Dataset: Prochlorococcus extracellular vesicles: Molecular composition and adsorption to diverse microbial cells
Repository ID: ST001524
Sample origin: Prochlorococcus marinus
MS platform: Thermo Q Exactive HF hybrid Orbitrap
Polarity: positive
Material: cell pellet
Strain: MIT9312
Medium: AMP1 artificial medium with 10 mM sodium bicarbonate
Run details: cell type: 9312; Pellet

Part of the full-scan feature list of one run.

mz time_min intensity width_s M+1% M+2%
637.127 16.98 6.1e4 92 - -
635.128 17.03 1.8e5 120 - -
396.971 17.06 1.0e5 198 - -
222.058 17.08 1.3e5 395 - -
240.986 17.12 9.7e4 346 - -
499.952 17.12 9.3e4 340 - -
254.999 17.12 6.8e4 362 - -
523.896 17.14 8.7e4 305 - -
524.897 17.15 5.8e4 223 - -
525.894 17.17 6.6e4 234 - -
198.185 17.28 6.7e4 219 - -
456.959 17.37 9.8e4 230 - -
295.978 17.37 8.9e4 188 - -
410.971 17.44 8.8e4 303 - -
223.021 17.45 1.9e5 460 - -
120.102 17.45 9.5e4 350 - -
132.113 17.50 1.3e5 29 - -
123.055 17.61 4.1e5 160 7 -
255.098 17.61 2.5e5 23 13 -
257.933 17.61 1.6e5 11 - -
167.047 17.61 1.4e5 142 - -
480.940 17.67 5.8e4 306 - -
304.176 17.69 7.6e4 229 - -
455.961 17.73 8.5e4 305 - -
238.988 17.78 3.2e5 381 - -
241.019 17.79 4.8e5 377 - -
240.022 17.79 4.7e5 376 - -
271.008 17.79 1.2e5 390 - -
500.949 17.79 1.0e5 316 - -
353.981 17.79 6.8e4 216 - -
712.879 17.79 6.7e4 156 - -
628.909 17.79 6.6e4 58 - -
158.015 17.81 7.0e4 390 - -
164.034 17.81 6.1e4 48 - -
438.998 17.84 1.1e5 304 - -
185.026 17.84 5.7e4 386 - -
542.941 17.86 7.7e4 211 - -
318.112 17.90 1.7e5 34 - -
144.081 17.90 6.3e4 20 - -
359.139 17.90 5.8e4 82 - -
112.062 17.92 7.7e4 22 - -
165.064 18.03 1.9e5 34 - -
158.096 18.03 6.1e4 152 - -
86.084 18.06 6.8e4 104 - -
104.082 18.08 3.1e5 152 - -
171.149 18.09 3.4e5 753 - -
251.135 18.19 1.6e5 24 - -
87.075 18.20 6.6e4 37 - -
111.079 18.22 6.5e4 75 - -
84.081 18.25 1.5e5 31 - -
130.086 18.28 5.4e5 46 - -
147.113 18.29 6.1e5 27 - -
123.075 18.33 1.1e5 499 - -
83.015 18.33 6.3e4 476 - -
242.020 18.34 1.5e5 321 - -
165.064 18.36 1.9e5 15 - -
498.951 18.36 1.6e5 293 - -
104.090 18.36 8.1e4 7 - -
284.988 18.39 9.0e4 189 - -
414.981 18.39 6.1e4 311 - -
94.547 18.44 8.4e4 70 - -
201.039 18.47 5.9e5 398 - -
232.984 18.47 1.1e5 299 - -
437.997 18.48 2.1e5 309 - -
226.021 18.48 2.1e5 388 - -
394.007 18.48 1.5e5 344 - -
243.016 18.50 8.1e4 253 - -
273.996 18.50 6.9e4 250 - -
124.038 18.54 9.1e4 474 - -
496.918 18.56 6.7e4 217 - -
626.911 18.59 7.0e4 249 - -
582.920 18.61 5.9e4 260 - -
189.062 18.62 1.2e5 478 - -
126.078 18.64 9.4e4 195 - -
396.004 18.64 6.8e4 340 - -
200.042 18.65 5.1e5 398 6 -
253.965 18.65 2.0e5 370 - -
454.961 18.65 1.5e5 322 - -
314.002 18.72 2.4e5 390 - -
227.018 18.72 2.3e5 397 - -
270.011 18.73 1.1e5 376 - -
669.865 18.76 5.9e4 335 - -
84.012 18.80 6.6e4 417 - -
128.093 18.83 8.2e4 68 - -
124.044 18.84 5.7e5 479 - -
238.115 18.95 1.7e5 20 - -
142.054 18.95 1.2e5 470 - -
140.004 18.95 1.2e5 386 - -
118.097 18.95 5.8e4 7 - -
193.057 18.97 1.7e5 474 - -
129.070 19.00 6.0e4 371 - -
138.027 19.02 1.5e5 476 - -
181.052 19.02 8.9e4 368 - -
100.025 19.04 7.0e4 439 - -
179.054 19.10 5.7e5 482 - -
142.052 19.13 3.1e5 473 - -
82.014 19.16 4.0e5 478 - -
145.108 19.24 9.1e4 28 - -
104.090 19.25 6.1e4 15 - -
152.036 19.35 2.3e5 476 - -
125.045 19.35 1.0e5 474 - -
126.041 19.41 9.3e4 437 - -
198.009 19.47 1.6e5 392 - -
166.082 19.50 5.7e4 77 - -
269.010 19.52 4.0e5 392 - -
314.997 19.52 2.3e5 383 - -
199.006 19.52 2.0e5 386 - -
184.075 19.52 2.0e5 471 - -
126.077 19.54 7.3e4 37 - -
184.037 19.63 7.7e4 304 - -
167.068 19.68 3.9e5 477 - -
233.980 19.71 1.3e5 314 - -
126.077 19.75 7.4e4 17 - -
137.082 19.77 5.0e5 498 - -
194.059 19.77 2.6e5 478 - -
111.075 19.82 9.0e4 299 - -
154.990 19.85 1.4e5 52 - -
166.071 19.88 3.8e5 479 - -
240.998 19.88 1.2e5 266 - -
206.077 19.89 2.0e5 477 - -
172.083 19.89 1.1e5 28 - -
168.062 19.94 5.7e4 279 - -
226.180 19.96 1.2e5 7 - -
163.076 19.96 6.5e4 115 - -
243.207 19.97 5.6e5 4 - -
244.264 19.97 5.2e5 3 - -
181.170 19.97 3.5e5 4 - -
438.379 19.97 3.2e5 5 - -
266.223 19.97 3.2e5 4 - -
276.196 19.97 2.5e5 7 - -
269.211 19.97 2.4e5 4 - -
228.196 19.97 2.3e5 4 - -
391.285 19.97 1.9e5 5 - -
245.201 19.97 1.7e5 4 - -
432.238 19.97 1.5e5 7 - -
400.244 19.97 8.3e4 7 - -
244.191 19.97 6.9e4 20 - -
167.154 19.97 6.6e4 6 - -
180.061 20.05 1.4e5 368 - -
152.039 20.07 9.3e4 365 - -
231.983 20.08 4.3e5 368 - -
183.078 20.08 1.5e5 466 - -
126.078 20.10 7.8e4 38 - -
210.072 20.11 1.0e5 396 - -
543.942 20.13 5.9e4 41 - -
244.033 20.16 1.8e5 113 - -
260.997 20.17 1.7e5 102 - -
297.243 20.27 2.0e5 4 - -
244.264 20.27 1.6e5 4 - -
415.211 20.27 1.1e5 4 - -
432.238 20.27 1.0e5 6 - -
348.976 20.30 7.6e4 101 - -
204.008 20.32 6.0e4 105 - -
165.064 20.36 1.8e5 12 - -
193.063 20.38 1.8e5 473 - -
167.062 20.38 7.5e4 365 - -
153.033 20.39 3.0e5 476 - -
328.978 20.39 7.1e4 183 - -
165.051 20.41 3.9e5 480 - -
128.118 20.44 2.2e5 4 - -
87.092 20.44 1.8e5 5 - -
86.080 20.44 6.3e4 19 - -
169.046 20.47 1.6e5 442 - -
212.986 20.50 8.8e4 227 - -
259.963 20.53 9.3e4 105 - -
255.962 20.55 6.5e4 338 - -
203.007 20.60 3.9e5 115 - -
528.354 20.60 1.0e5 427 - -
209.026 20.61 7.2e4 286 - -
254.966 20.61 6.0e4 290 - -
195.032 20.66 6.0e4 278 - -
155.982 20.67 1.2e5 377 - -
205.004 20.71 6.8e4 111 - -
110.009 20.75 6.1e4 397 - -
150.077 20.83 7.1e4 483 - -
143.048 20.85 3.7e5 477 - -
137.980 20.94 9.8e4 55 - -
86.072 21.00 4.0e5 116 - -
150.051 21.03 1.3e5 478 - -
243.000 21.07 7.8e4 130 - -
223.987 21.08 1.4e5 457 - -
135.067 21.08 1.4e5 491 - -
267.976 21.10 1.2e5 327 26 -
252.927 21.10 8.5e4 27 - -
126.078 21.10 8.4e4 107 - -
235.963 21.10 6.6e4 23 - -
221.023 21.11 6.2e5 462 26 -
238.951 21.11 1.2e5 43 - -
303.959 21.11 1.0e5 81 - -
236.953 21.13 2.8e5 77 - -
114.103 21.14 1.5e5 9 - -
115.095 21.14 6.6e4 322 - -
136.946 21.19 6.9e4 43 - -
128.118 21.21 2.1e5 5 - -
237.954 21.21 1.1e5 33 - -
319.937 21.24 6.6e4 77 - -
222.921 21.25 6.8e4 69 - -
221.987 21.28 1.8e5 81 - -
242.910 21.28 1.3e5 51 - -
223.954 21.28 9.1e4 52 - -
